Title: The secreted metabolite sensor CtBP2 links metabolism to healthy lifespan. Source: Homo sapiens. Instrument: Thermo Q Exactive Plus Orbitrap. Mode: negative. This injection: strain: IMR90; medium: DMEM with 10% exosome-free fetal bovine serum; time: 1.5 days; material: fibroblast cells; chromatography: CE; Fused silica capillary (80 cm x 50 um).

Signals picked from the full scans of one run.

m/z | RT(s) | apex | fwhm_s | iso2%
128.527 | 1010 | 1.1e4 | 5 | -
137.532 | 1010 | 6.3e3 | 9 | -
94.980 | 1010 | 4.0e4 | 3 | -
641.131 | 1011 | 1.3e4 | 8 | -
172.061 | 1011 | 1.2e4 | 10 | -
111.009 | 1011 | 8.5e3 | 4 | -
108.996 | 1011 | 3.4e4 | 5 | -
303.055 | 1011 | 2.2e4 | 9 | -
128.527 | 1011 | 1.1e4 | 3 | -
159.527 | 1012 | 2.5e5 | 4 | -
418.039 | 1012 | 2.2e5 | 11 | 3
613.992 | 1012 | 4.9e4 | 13 | -
739.108 | 1012 | 1.9e4 | 8 | 9
809.946 | 1012 | 5.8e3 | 10 | -
516.015 | 1012 | 5.6e4 | 12 | 4
216.051 | 1012 | 3.0e4 | 9 | -
146.046 | 1012 | 1.2e4 | 6 | -
284.041 | 1012 | 8.6e3 | 11 | -
128.035 | 1012 | 5.5e3 | 10 | -
837.086 | 1012 | 5.3e3 | 7 | -
196.061 | 1013 | 6.7e3 | 9 | -
159.527 | 1015 | 1.6e5 | 4 | -
108.996 | 1015 | 3.2e4 | 5 | -
96.968 | 1015 | 6.8e3 | 5 | -
94.981 | 1016 | 4.9e4 | 6 | -
96.968 | 1018 | 9.0e3 | 6 | -
76.970 | 1020 | 1.9e4 | 26 | -
158.925 | 1020 | 1.2e4 | 3 | -
94.981 | 1020 | 4.7e4 | 4 | -
75.561 | 1022 | 1.9e4 | 20 | -
158.925 | 1022 | 1.4e4 | 17 | -
94.981 | 1024 | 4.6e4 | 8 | -
80.963 | 1028 | 6.9e3 | 9 | -
76.970 | 1031 | 1.7e4 | 2 | -
432.856 | 1031 | 9.8e3 | 71 | -
94.981 | 1031 | 4.4e4 | 3 | -
94.981 | 1033 | 4.8e4 | 9 | -
75.561 | 1033 | 2.0e4 | 5 | -
334.879 | 1034 | 1.7e4 | 71 | -
76.970 | 1034 | 1.7e4 | 4 | -
